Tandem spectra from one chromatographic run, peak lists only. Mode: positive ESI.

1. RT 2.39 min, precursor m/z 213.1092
Minor, <8%: 81.0694 84.9611 93.0685 95.0484 97.0646 106.0372 137.0315 140.0449 150.0633 152.0703 193.1324 197.0147 213.1072
Intermediate, 8-33%: 77.0387
Dominant, >33%: 105.0333 149.0590

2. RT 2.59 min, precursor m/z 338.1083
Intermediate, 8-33%: 150.0633 167.0688 201.0454 259.0465 265.9826 283.9992
Dominant, >33%: 149.0591 223.0286 338.1081

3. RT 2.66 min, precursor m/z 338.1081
Intermediate, 8-33%: 142.0913 157.0821 160.9883 189.0419 191.0686 206.0534 209.0651 213.0437 215.0209 231.0896 271.1044 319.1238
Dominant, >33%: 105.0322 136.0500 181.0494 338.1084

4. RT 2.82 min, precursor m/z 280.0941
Minor, <8%: 93.0552 95.0609 109.0478 123.0784 125.0895 157.0139 187.0352 205.0458 206.0408 214.1160
Intermediate, 8-33%: 92.0500 122.0713 213.1136
Dominant, >33%: 108.0445 124.0870 156.0113 186.0330 204.0435

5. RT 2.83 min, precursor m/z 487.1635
Minor, <8%: 210.0817 226.0260 303.0722
Intermediate, 8-33%: 302.0763
Dominant, >33%: 209.0782 301.0730

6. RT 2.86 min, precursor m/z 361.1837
Minor, <8%: 105.0333 225.0428 245.0764 305.1478 317.0370 353.0598
Intermediate, 8-33%: 163.0739 304.1473
Dominant, >33%: 303.1415 361.1841

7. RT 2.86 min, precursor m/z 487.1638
Minor, <8%: 105.0345 123.0796 211.0942 225.0445 226.0254 233.0765 261.0619 261.1107 263.0848 279.1196 283.1528 299.1479 303.0727
Intermediate, 8-33%: 209.0795 281.1360 302.0763 337.1077
Dominant, >33%: 301.0722

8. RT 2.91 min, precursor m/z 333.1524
Minor, <8%: 106.0383 111.0797 145.0990 150.0626 167.0707 199.0319 237.1508 287.1466 288.1507
Intermediate, 8-33%: 105.0339
Dominant, >33%: 149.0596 333.1524

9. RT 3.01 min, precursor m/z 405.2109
Minor, <8%: 105.0344 163.0739 349.1815
Intermediate, 8-33%: 348.1711
Dominant, >33%: 347.1682 405.2100

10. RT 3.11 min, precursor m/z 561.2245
Minor, <8%: 195.0343 214.0484 232.0576 250.0690 337.1045 389.1416 405.1433
Intermediate, 8-33%: 388.1369
Dominant, >33%: 213.0439 231.0542 249.0649 387.1339

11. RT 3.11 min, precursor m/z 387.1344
Minor, <8%: 153.0220 169.0179 171.0354 175.0307 196.0366 214.0487 232.0576 233.0556 250.0681 367.2119 385.2206 387.1363
Intermediate, 8-33%: 195.0335
Dominant, >33%: 213.0437 231.0546 249.0646

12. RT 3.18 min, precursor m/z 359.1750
Minor, <8%: 105.0342 182.0568 201.0423 216.0616 234.0721 236.0894 357.1873 359.1730
Intermediate, 8-33%: 163.0758 181.0536 197.0473 200.0683 215.0594 218.0795 233.0697
Dominant, >33%: 199.0645 217.0750 235.0854

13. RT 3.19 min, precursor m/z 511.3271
Minor, <8%: 197.0473 199.0643 207.0989 215.0580 227.1257 251.1269 266.1445 281.1297 283.1523 307.1159 307.1552 337.1072
Intermediate, 8-33%: 217.0755 233.0695 235.0853 265.1402 268.1598
Dominant, >33%: 267.1569

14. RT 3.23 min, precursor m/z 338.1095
Intermediate, 8-33%: 149.0979 216.0726 321.1366
Dominant, >33%: 123.0801 171.1034 181.0506 187.1128 189.0885 193.0842 197.0500 211.0723 215.0605 232.0699 291.0407 323.1542 323.1776 336.1504 338.1066

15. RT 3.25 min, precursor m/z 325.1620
Minor, <8%: 97.0651 160.9902 161.0972 163.0277 175.0249 179.0046 197.0112 215.0273 215.0562 251.1302 279.0652 306.1406
Intermediate, 8-33%: 105.0360 123.0808 305.1390 307.1522
Dominant, >33%: 323.1458 325.1620

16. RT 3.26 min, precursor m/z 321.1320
Minor, <8%: 215.0594 299.0741
Intermediate, 8-33%: 149.0575 151.0408 160.9901 179.0025 197.0131 197.0490 199.0662 203.0642 215.0229 217.0738 233.0686 235.0887 303.1165 305.1367 319.1223
Dominant, >33%: 321.1331

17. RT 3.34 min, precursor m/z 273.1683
Minor, <8%: 91.0559 95.0493 99.0450 105.0336 107.0864 119.0880 133.1027 149.0600 155.0450 177.0891 181.0575 208.1712 211.0631 226.1827 229.0745 247.0843
Intermediate, 8-33%: 271.1522
Dominant, >33%: 273.1689

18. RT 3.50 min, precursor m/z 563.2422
Minor, <8%: 285.1325 299.0945 303.1008 305.1371 321.1257 337.1116
Intermediate, 8-33%: 227.0604 245.0708 263.0818 267.1582 302.1015 320.1109 563.2418
Dominant, >33%: 301.0975 319.1082

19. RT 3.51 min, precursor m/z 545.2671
Minor, <8%: 227.0609 245.0714 263.0816 267.1576 287.1089 302.1019 305.1345 320.1118 337.1082 545.2633
Intermediate, 8-33%: 286.1356 301.0986 319.1081
Dominant, >33%: 285.1323

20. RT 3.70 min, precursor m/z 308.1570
Intermediate, 8-33%: 99.0818 105.0350 109.0651 121.0668 123.0830 125.0599 145.1022 149.0961 159.1159 163.1153 173.0984 227.0626 229.0534 245.0685 291.1584 306.1402
Dominant, >33%: 289.1441 308.1575

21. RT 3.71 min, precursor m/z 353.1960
Minor, <8%: 121.0662 145.1004 149.0963 151.0386 151.0769 171.1187 179.1068 209.0835 251.1254 257.1114 263.0792 283.0908 334.1720 335.1464
Intermediate, 8-33%: 333.1708 335.1857
Dominant, >33%: 351.1806 353.1960

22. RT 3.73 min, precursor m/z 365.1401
Intermediate, 8-33%: 167.0691 209.0517 233.1183 303.1605 305.1393 309.1717 321.1665 363.1463
Dominant, >33%: 227.0588 245.0715 248.1407 263.0826 271.0895 289.0966 347.1875 349.2027 363.1844 363.2129

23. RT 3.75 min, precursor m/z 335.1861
Intermediate, 8-33%: 106.0380 145.0168 150.0641 163.0303 207.0556 249.0460 251.1282 318.2124
Dominant, >33%: 105.0344 149.0604 160.9922 179.0028 197.0141 215.0249 230.0718 267.0562 285.0656 335.1862

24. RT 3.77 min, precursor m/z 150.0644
Minor, <8%: 95.0504
Intermediate, 8-33%: 77.0402 106.0384
Dominant, >33%: 105.0350

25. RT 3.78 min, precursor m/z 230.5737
Minor, <8%: 161.9955 163.0295 180.0070 198.0176 216.0285
Intermediate, 8-33%: 77.0400 106.0384 145.0185 147.9841 150.0647 165.9954 184.0066
Dominant, >33%: 105.0349 149.0612 160.9927 179.0033 197.0141 215.0248

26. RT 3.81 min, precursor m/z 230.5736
Minor, <8%: 77.0401 100.9932 150.0637 161.9967 180.0068 198.0174
Intermediate, 8-33%: 106.0384 145.0188 147.9847 163.0290 165.9952 184.0065
Dominant, >33%: 105.0348 149.0609 160.9925 179.0033 197.0141 215.0251

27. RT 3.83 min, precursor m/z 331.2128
Minor, <8%: 77.0405 145.0187 160.9924 163.0287 179.0034 181.0409 197.0137 207.0558 215.0247 225.0680 230.0722 249.0458 267.0559 285.0650 329.1964
Intermediate, 8-33%: 105.0346 149.0612
Dominant, >33%: 331.2125

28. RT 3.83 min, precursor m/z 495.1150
Minor, <8%: 163.0290 250.0479 287.0202 289.1428 304.0375
Intermediate, 8-33%: 151.0405 160.9926 268.0598 285.0228 286.0704 305.0312
Dominant, >33%: 179.0029 197.0134 215.0246 249.0460 267.0568 285.0671 303.0332

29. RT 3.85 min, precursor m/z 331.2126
Minor, <8%: 105.0348 145.0177 149.0605 150.0631 160.9931 163.0301 179.0035 197.0132 215.0243 230.0718 249.0454 267.0567 285.0672
Intermediate, 8-33%: 329.1971
Dominant, >33%: 331.2126

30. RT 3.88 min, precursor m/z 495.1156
Intermediate, 8-33%: 160.9929 245.0726 263.0817 268.0604 283.1542 285.0240 302.1035 305.0311 319.1065
Dominant, >33%: 179.0034 197.0143 215.0254 249.0453 267.0562 283.0880 285.0681 301.0989 303.0332

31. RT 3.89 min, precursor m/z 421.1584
Minor, <8%: 106.0376 160.9913 179.0043 197.0136 215.0245 233.0796 248.0900 267.0566 285.0677 419.2413
Intermediate, 8-33%: 105.0349 150.0640 211.0658 211.1002 229.0769 421.1587
Dominant, >33%: 149.0612 247.0873

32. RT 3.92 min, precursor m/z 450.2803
Intermediate, 8-33%: 89.0602 133.0880 163.0774 179.0036 197.0159 229.0765 235.0874 237.1120 239.0621 239.1274 241.1435 267.0587 275.0817 285.0657 433.2220
Dominant, >33%: 215.0252 233.0786 257.0718

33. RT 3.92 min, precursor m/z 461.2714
Minor, <8%: 89.0602 133.0866 160.9939 177.1121 179.0007 197.0160 215.0250 217.0768 249.0485 250.1510 251.1308 253.1088 267.0562 285.0712
Intermediate, 8-33%: 234.0837 249.1478 251.1617
Dominant, >33%: 233.0810

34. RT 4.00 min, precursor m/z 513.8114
Intermediate, 8-33%: 89.0616 131.0708 133.0871 177.1136 179.0053 234.0822 249.1456 267.0551 277.1051 301.1034 303.1633 306.1449 307.1504 511.2526 511.2912
Dominant, >33%: 233.0798 303.1234 305.1387

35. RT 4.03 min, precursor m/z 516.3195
Minor, <8%: 80.0551 102.0688 124.0832 155.1037 177.1125 241.0764 259.0917 267.0613 277.0981 303.1224 307.1532 513.2766 514.2805
Intermediate, 8-33%: 89.0598 133.0877 233.0809 306.1428
Dominant, >33%: 305.1387

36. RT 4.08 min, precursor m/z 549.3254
Minor, <8%: 134.0922 144.0795 177.1149 221.1397 261.1058 337.1712 337.1965 339.1127 365.1402 365.1973 547.2692
Intermediate, 8-33%: 89.0606 133.0865 233.0816 338.1117
Dominant, >33%: 337.1089

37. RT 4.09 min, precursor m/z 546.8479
Minor, <8%: 87.0462 89.0611 133.0875 177.1145 249.1508 267.0603 321.1708 335.1459 335.1889 337.1626 339.1170 515.2740 544.3002 544.8072 545.2957
Intermediate, 8-33%: 233.0809 338.1096
Dominant, >33%: 337.1081

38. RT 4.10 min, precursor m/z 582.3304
Minor, <8%: 89.0611 133.0878 144.0799 149.0606 166.0923 177.1136 233.0794 261.1086 267.0580 337.1098 338.1101 353.1616 371.1104 558.0319 579.3196 579.8239 580.3192
Dominant, >33%: 582.3304

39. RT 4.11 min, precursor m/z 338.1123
Intermediate, 8-33%: 121.1024 145.1061 205.0460
Dominant, >33%: 95.0876 105.0342 109.0655 123.0828 131.0024 137.0991 149.0996 160.9920 161.0982 197.0152 215.0263 241.0748 320.2305 336.1880 338.1120

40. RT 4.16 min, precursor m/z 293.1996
Intermediate, 8-33%: 93.0730 99.0451 109.1005 119.0875 125.0597 131.0869 133.1041 137.0969 143.0858 147.1176 157.1037 159.1198 160.9935 179.0051 215.0242 291.1611
Dominant, >33%: 101.0602 197.0142

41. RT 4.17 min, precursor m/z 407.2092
Minor, <8%: 89.0624 105.0360 149.0587 179.0017 213.1164 233.0854 252.1338 265.1429 291.1581 309.1693 390.2067 391.2195
Intermediate, 8-33%: 233.1180 293.1401 389.1957 405.1923
Dominant, >33%: 251.1279 407.2094

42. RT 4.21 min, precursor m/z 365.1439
Intermediate, 8-33%: 93.0717 99.0469 109.0667 111.0830 145.1042 147.1197 165.0944 207.1038 219.0084 249.1148 267.1642 328.2361 347.1880 349.2093
Dominant, >33%: 149.0629 346.2445 363.1855 365.1428

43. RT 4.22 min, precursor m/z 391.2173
Minor, <8%: 171.1035 227.1304 251.1293 333.1754 373.2050 389.2031
Dominant, >33%: 389.2589 391.2171

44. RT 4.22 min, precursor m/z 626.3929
Minor, <8%: 89.0613 133.0882 393.9781 415.1748 477.0091 478.0063 479.0032 540.0206 542.0206 559.0311 622.0404
Intermediate, 8-33%: 541.0197 624.0464
Dominant, >33%: 623.0452

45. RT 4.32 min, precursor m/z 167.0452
Minor, <8%: 65.0388 81.0730 97.9928 98.9757 101.9330 105.0720 124.0865 126.0334 130.9904 131.0886 140.9558 147.9739
Intermediate, 8-33%: 84.9608 105.0347 122.9422 145.0172
Dominant, >33%: 91.0562 104.9335

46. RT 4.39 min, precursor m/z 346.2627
Dominant, >33%: 93.0714 105.0349 107.0870 123.0815 125.0984 127.1127 131.0867 149.0612 149.0990 155.1086 163.0779 165.1301 189.1296 193.1602 211.1716 293.2173 305.1754 326.1991

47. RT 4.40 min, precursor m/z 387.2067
Dominant, >33%: 95.0880 105.0338 107.0861 109.0664 109.1039 111.0816 119.0875 123.0860 125.0618 125.0973 149.0987 151.0770 167.1094 197.0162 227.1334 233.0797 371.1883 385.2258

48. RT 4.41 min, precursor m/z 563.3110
Minor, <8%: 153.0562 167.0713 209.0847 233.0817 251.1258 333.1724 338.1119 352.1509 355.1284 365.1453 407.2237
Intermediate, 8-33%: 323.0956 335.1858 337.1071 351.1471 351.1796 561.2737
Dominant, >33%: 563.3121

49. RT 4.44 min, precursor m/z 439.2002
Minor, <8%: 251.0892
Intermediate, 8-33%: 149.0629 161.0980 165.0946 195.0647 231.0580 239.1276 245.0671 255.0901 273.1075 419.2809 436.1862 436.2458
Dominant, >33%: 233.0804 437.2186 437.2569 437.2905 439.2003

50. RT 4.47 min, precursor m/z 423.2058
Intermediate, 8-33%: 97.1032 105.0358 123.0440 123.0819 125.0609 125.0992 135.0816 151.0777 199.0983 207.1021 209.0823 227.1315 245.1411 351.2225 387.2069 421.1838
Dominant, >33%: 421.2278 423.2048

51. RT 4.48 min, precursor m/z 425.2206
Minor, <8%: 105.0352 123.0419 125.0984 133.1036 149.0943 153.0906 165.0910 179.0049 197.0155 209.0804 213.0446 231.0578 249.0682 351.2169 405.2262
Intermediate, 8-33%: 423.2051 423.2408
Dominant, >33%: 425.2214

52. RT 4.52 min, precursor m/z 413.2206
Intermediate, 8-33%: 93.0716 99.0445 105.0360 107.0882 125.0980 131.0871 135.0813 153.0936 179.0044 291.1204 323.0879 352.1491 411.2003
Dominant, >33%: 149.0605 149.0976 351.1458 411.1679 413.2185

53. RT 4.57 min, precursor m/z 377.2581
Minor, <8%: 125.0974 163.0770 191.0616 209.0762 217.1460 249.1038 296.0947
Intermediate, 8-33%: 105.0349 149.0613 160.9929 179.0035 197.0145 215.0250 259.1073 277.0793 295.0885 313.1003
Dominant, >33%: 258.1046

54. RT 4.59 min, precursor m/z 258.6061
Minor, <8%: 77.0398 112.9927 115.0081 147.9853 161.9965 164.0804 165.9955 180.0072 184.0065 198.0180 216.0282
Intermediate, 8-33%: 106.0382 163.0773
Dominant, >33%: 105.0350 160.9930 179.0037 197.0144 215.0251

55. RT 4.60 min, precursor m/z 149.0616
Minor, <8%: 81.0360
Intermediate, 8-33%: 77.0411 95.0513 106.0384 149.0609
Dominant, >33%: 105.0358

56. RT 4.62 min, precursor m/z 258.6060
Minor, <8%: 112.9931 115.0079 147.9855 161.9966 165.9955 180.0064 184.0079 191.0602 193.0192 198.0173 211.0303
Intermediate, 8-33%: 106.0381 163.0773
Dominant, >33%: 105.0351 160.9927 179.0036 197.0142 215.0249

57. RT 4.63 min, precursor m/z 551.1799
Minor, <8%: 237.0460 255.0577
Intermediate, 8-33%: 160.9928 261.1136 277.0776 296.0932 314.1048 315.0533 332.0712 333.0626 549.3112
Dominant, >33%: 179.0031 197.0147 215.0251 295.0898 313.0544 313.0995 331.0659

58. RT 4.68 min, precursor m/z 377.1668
Minor, <8%: 216.0291 259.1075
Intermediate, 8-33%: 105.0350 145.0715 173.0510 191.0622 197.0855 206.0902 209.0710 277.0785 296.0930 313.1003
Dominant, >33%: 160.9932 179.0040 197.0146 215.0254 258.1045 295.0894

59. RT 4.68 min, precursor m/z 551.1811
Minor, <8%: 237.0463 255.0573 399.1169
Intermediate, 8-33%: 160.9933 179.0041 296.0932 314.1045 315.0522 332.0707 333.0642 515.2022
Dominant, >33%: 197.0148 215.0257 277.0783 295.0894 313.0554 313.1004 331.0670

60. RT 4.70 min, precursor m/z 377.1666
Intermediate, 8-33%: 145.0711 173.0503 191.0618 197.0847 206.0892 209.0702 259.1058 277.0787 296.0922 313.0999 375.1833
Dominant, >33%: 105.0349 160.9932 179.0038 197.0143 215.0254 258.1038 295.0889

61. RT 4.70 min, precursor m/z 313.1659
Minor, <8%: 81.0714 95.0486 95.0863 105.0727 106.0388 107.0864 125.0987 133.1032 137.0997 145.1004 150.0641
Intermediate, 8-33%: 160.9927 179.0032 197.0141 215.0257
Dominant, >33%: 105.0350 149.0617 313.1650

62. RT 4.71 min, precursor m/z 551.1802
Intermediate, 8-33%: 160.9926 255.0573 261.1121 296.0948 313.0557 314.1050 315.0518 332.0713 333.0651 515.2046 549.3078
Dominant, >33%: 179.0037 197.0147 215.0262 277.0798 295.0889 313.1005 331.0656

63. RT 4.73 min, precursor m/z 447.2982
Minor, <8%: 97.1015 105.0349 125.0985 155.1091 160.9919 163.0766 171.1027 179.0047 197.0143 201.1131 215.0252 227.1305 245.1386 251.1266
Intermediate, 8-33%: 215.1300 261.1124
Dominant, >33%: 445.2830 447.2986

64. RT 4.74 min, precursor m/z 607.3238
Minor, <8%: 229.0789 247.0894 251.0976 269.1108 333.1754 365.1403 366.1442 367.1468 367.1966 371.1128
Intermediate, 8-33%: 261.1132 287.1201 351.1905 370.2039 388.2135 607.3210
Dominant, >33%: 369.1989 387.2110

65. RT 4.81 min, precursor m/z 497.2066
Minor, <8%: 117.0711 157.1036 175.1139 257.1180 317.1393 378.1638 438.1871
Intermediate, 8-33%: 259.0972 262.1159 377.1616 437.1828 497.2039
Dominant, >33%: 261.1126

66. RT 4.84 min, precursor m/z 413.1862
Minor, <8%: 106.0374 117.0714 149.0992 160.9930 171.1014 191.1083 209.1189 411.2383
Intermediate, 8-33%: 105.0347 113.0611 125.0976 131.0869 133.1029 150.0646 175.1132 235.1332 261.1115
Dominant, >33%: 149.0615

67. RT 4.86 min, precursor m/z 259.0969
Intermediate, 8-33%: 95.0876 106.0389 123.0816 131.0046 153.0248 160.9930 171.0345 179.0033 183.0321 189.0457 197.0122 209.0512 215.0235 246.0726
Dominant, >33%: 105.0350 227.0618 245.0702 259.0963

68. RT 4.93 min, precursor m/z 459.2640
Minor, <8%: 125.0964 137.0955 171.1039 175.1132 215.1263 227.1313 233.0752 245.1416 249.1059 261.1120 287.1137 383.1713
Intermediate, 8-33%: 457.2382
Dominant, >33%: 456.2341

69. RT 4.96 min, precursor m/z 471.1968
Minor, <8%: 181.1230 209.1200 227.1297 234.0839 246.0743 259.0944 283.0917 319.1111 469.2448
Intermediate, 8-33%: 125.0978 227.0612 233.0804 245.0716 262.1173 263.0835 301.0997 471.1969
Dominant, >33%: 261.1123

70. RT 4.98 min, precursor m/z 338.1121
Dominant, >33%: 97.0666 105.0353 105.0706 107.0876 119.0886 133.1035 135.0826 137.0631 145.1015 153.0933 163.0753 179.0022 197.0127 259.1321 307.0945 318.2106 336.1869 338.1108

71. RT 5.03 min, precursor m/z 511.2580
Minor, <8%: 123.0818 165.0908 173.1351 177.1294 183.1037 184.0745 191.1425 233.0815 267.1201 275.1266 285.0634 449.1797 491.2596 508.2474 508.3518
Intermediate, 8-33%: 261.1141 509.2729
Dominant, >33%: 511.2579

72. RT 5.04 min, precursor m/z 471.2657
Minor, <8%: 97.1033 111.0796 125.0975 153.1293 181.1229 191.1099 197.0134 234.0860 249.1470 259.0960 275.1277 469.2463 471.2598
Intermediate, 8-33%: 163.1126 227.1312 233.0800 262.1146
Dominant, >33%: 261.1129

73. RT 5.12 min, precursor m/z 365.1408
Minor, <8%: 106.9911 107.0868 133.1030 149.0615 160.9935 167.0710 171.1174 197.0143 211.0742 213.0874 237.0565 363.2147
Intermediate, 8-33%: 199.0025 365.1407
Dominant, >33%: 134.9851 152.9961 162.9810 180.9915

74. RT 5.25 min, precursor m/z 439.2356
Minor, <8%: 123.0447 125.0984 129.0758 157.1093 160.9934 161.1348 169.0863 173.0986 245.0698 325.1635
Intermediate, 8-33%: 147.0828 149.0607 159.1196 163.0786 233.0830 437.2639
Dominant, >33%: 436.2802 439.2351

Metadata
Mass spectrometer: maXis
Sample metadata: material: swab; dose: high
Study: International Space Station Swab Testing - Maxis
Tags: International Space Station, ISS, Swabs, Test
Repository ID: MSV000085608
